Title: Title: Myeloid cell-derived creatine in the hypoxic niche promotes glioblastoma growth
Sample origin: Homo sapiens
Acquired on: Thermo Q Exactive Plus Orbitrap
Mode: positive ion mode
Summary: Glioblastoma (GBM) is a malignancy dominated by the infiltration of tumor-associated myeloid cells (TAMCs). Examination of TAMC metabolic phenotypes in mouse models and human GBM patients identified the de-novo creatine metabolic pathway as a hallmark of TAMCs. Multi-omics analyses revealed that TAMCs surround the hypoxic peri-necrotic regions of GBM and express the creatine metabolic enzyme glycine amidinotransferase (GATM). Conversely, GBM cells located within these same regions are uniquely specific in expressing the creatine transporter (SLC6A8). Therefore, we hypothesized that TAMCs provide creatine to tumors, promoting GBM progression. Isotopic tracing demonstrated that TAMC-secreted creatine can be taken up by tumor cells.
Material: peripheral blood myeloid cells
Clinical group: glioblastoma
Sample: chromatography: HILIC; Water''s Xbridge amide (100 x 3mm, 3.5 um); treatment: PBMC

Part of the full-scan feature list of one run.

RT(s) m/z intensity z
371 110.0600 1.9e4 -
371 182.0254 1.9e4 -
371 83.0335 1.7e4 -
371 158.9960 1.3e4 -
371 229.1988 1.3e4 -
373 426.3210 1.4e5 1
373 364.8531 7.1e4 2
373 102.0913 3.8e4 -
373 226.8206 1.7e4 -
373 155.0924 1.4e4 -
373 126.0912 1.4e4 -
373 156.0767 1.3e4 -
373 364.6981 1.1e4 -
375 247.1441 2.7e5 1
375 305.1970 2.3e5 1
375 529.9801 6.0e4 2
375 186.1123 1.6e4 -
375 179.1178 1.4e4 -
375 285.0997 1.3e4 -
377 206.0774 1.7e5 -
377 242.0528 7.6e4 -
377 147.1127 5.0e4 -
377 166.0515 3.7e4 -
377 538.4112 3.1e4 -
377 152.8881 3.0e4 -
377 159.1685 2.7e4 -
377 140.0818 2.7e4 -
377 123.9714 2.7e4 -
377 214.9426 2.4e4 -
377 238.9820 2.3e4 -
377 126.0661 2.0e4 -
377 194.1287 1.7e4 -
377 246.8404 1.7e4 -
377 264.7553 1.7e4 -
377 133.0760 1.3e4 -
377 164.0819 1.1e4 -
379 286.2487 1.0e5 -
379 185.0213 5.0e4 -
379 208.0750 3.0e4 -
379 270.8849 2.7e4 -
379 254.9110 2.7e4 -
379 117.1022 2.6e4 -
379 125.0902 2.3e4 -
379 80.9868 2.1e4 -
379 297.9910 2.0e4 -
379 106.0393 1.9e4 -
379 223.0526 1.6e4 -
379 154.0972 1.2e4 -
379 252.1839 1.0e4 -
381 339.0173 2.9e4 -
381 137.1073 2.8e4 -
381 96.9277 2.4e4 -
381 106.0520 2.2e4 -
381 196.1179 2.1e4 -
381 296.9272 1.9e4 -
381 174.1278 1.9e4 -
381 214.1800 1.5e4 -
381 179.9944 1.4e4 -
383 188.1756 2.9e5 -
383 237.9788 2.8e5 -
383 247.1665 1.0e5 -
383 278.9557 1.0e5 -
383 294.9291 9.0e4 -
383 260.1856 6.9e4 -
383 183.0614 3.9e4 -
383 188.8254 3.8e4 -
383 128.9535 3.7e4 -
383 180.9783 3.5e4 -
383 146.1594 3.5e4 -
383 146.1711 3.3e4 -
383 262.9816 3.2e4 -
383 201.0263 3.0e4 -
383 206.0273 2.7e4 -
383 204.9674 2.2e4 -
383 83.0686 2.1e4 -
383 213.1233 2.1e4 -
383 208.1624 2.1e4 -
383 168.8621 1.8e4 -
383 219.9465 1.5e4 -
383 268.9984 1.4e4 -
383 265.2122 1.1e4 -
385 129.1386 4.2e5 -
385 81.9878 3.9e5 -
385 165.0508 2.9e5 1
385 222.0050 2.6e5 -
385 158.1651 2.6e5 -
385 74.0600 2.3e5 -
385 94.9295 1.5e5 -
385 176.8753 1.1e5 -
385 78.9557 1.1e5 -
385 147.1622 6.0e4 -
385 218.0335 4.6e4 -
385 360.9577 3.5e4 -
385 146.1603 3.4e4 -
385 175.0016 3.1e4 -
385 216.1707 2.7e4 -
385 279.0932 2.3e4 -
385 210.8469 2.0e4 -
385 240.1441 1.9e4 -
385 351.1580 1.8e4 -
385 196.9613 1.7e4 -
385 134.1175 1.7e4 -
385 454.6046 1.5e4 -
385 215.1577 1.5e4 -
385 149.0709 1.4e4 -
387 160.9013 1.7e5 -
387 122.9455 6.7e4 -
387 138.9194 3.6e4 -
387 81.0471 3.0e4 -
387 136.0757 2.4e4 -
387 225.1889 2.2e4 -
387 259.0601 2.2e4 -
387 86.0712 1.9e4 -
387 200.0428 1.6e4 -
387 174.1317 1.5e4 -
387 252.9189 1.4e4 -
387 140.0706 1.3e4 -
387 124.0240 1.3e4 -
389 151.0713 1.8e5 -
389 152.0220 1.1e5 -
389 83.0579 9.4e4 -
389 136.0482 5.8e4 -
389 169.1334 5.1e4 -
389 180.9873 4.1e4 -
389 167.1178 2.5e4 -
389 135.1015 2.5e4 -
389 142.1226 1.7e4 -
389 218.8601 1.7e4 -
389 228.8181 1.5e4 -
389 136.9143 1.4e4 -
389 256.9737 1.3e4 -
391 200.0229 3.6e5 -
391 144.9274 1.2e5 -
391 197.1032 1.0e5 -
391 209.1244 9.9e4 -
391 203.2230 8.1e4 -
391 139.0502 7.3e4 -
391 263.0315 5.6e4 -
391 189.1790 3.7e4 -
391 338.9762 2.9e4 -
391 224.0879 2.5e4 -
391 196.8779 2.2e4 -
391 138.1277 2.1e4 -
391 160.1161 1.6e4 -
391 302.2437 1.4e4 -
391 297.2016 1.4e4 -
391 158.0963 1.2e4 -
393 257.2335 3.0e5 1
393 225.0719 9.3e4 -
393 112.1121 6.9e4 -
393 170.1287 6.3e4 -
393 240.0654 6.2e4 -
393 287.2441 5.2e4 -
393 162.8994 3.1e4 -
393 246.2306 2.9e4 -
393 130.1420 2.9e4 -
393 127.1230 2.7e4 -
393 197.9604 2.4e4 -
393 215.9316 2.4e4 -
393 180.0443 2.3e4 -
393 195.9683 2.3e4 -
393 194.8988 2.0e4 -
393 232.8073 1.7e4 -
393 227.0695 1.6e4 -
393 159.0917 1.5e4 -
395 114.8926 1.8e5 -
395 98.9187 8.8e4 -
395 244.7868 6.4e4 -
395 170.8542 6.3e4 -
395 77.0709 6.0e4 -
395 172.8515 5.4e4 -
395 228.8129 4.6e4 -
395 320.7164 4.4e4 -
395 230.8101 4.3e4 -
395 184.0453 4.0e4 -
395 260.0442 4.0e4 -
395 238.9871 3.1e4 -
395 254.9611 2.9e4 -
395 156.8774 2.5e4 -
395 223.0084 2.4e4 -
395 172.1331 2.2e4 -
395 302.7452 2.2e4 -
395 154.0865 2.0e4 -
395 166.1073 2.0e4 -
395 174.1601 2.0e4 -
395 337.1425 2.0e4 -
395 137.0588 1.4e4 -
397 194.1175 3.8e5 -
397 116.1069 1.7e5 -
397 230.9165 6.1e4 -
397 162.1124 4.7e4 -
397 380.2556 4.7e4 -
397 252.1838 4.3e4 -
397 232.9137 4.2e4 -
397 214.9427 4.0e4 -
397 137.9483 3.8e4 -
397 216.9397 3.5e4 -
397 154.8803 3.2e4 -
397 247.8487 2.9e4 -
397 189.8899 2.5e4 -
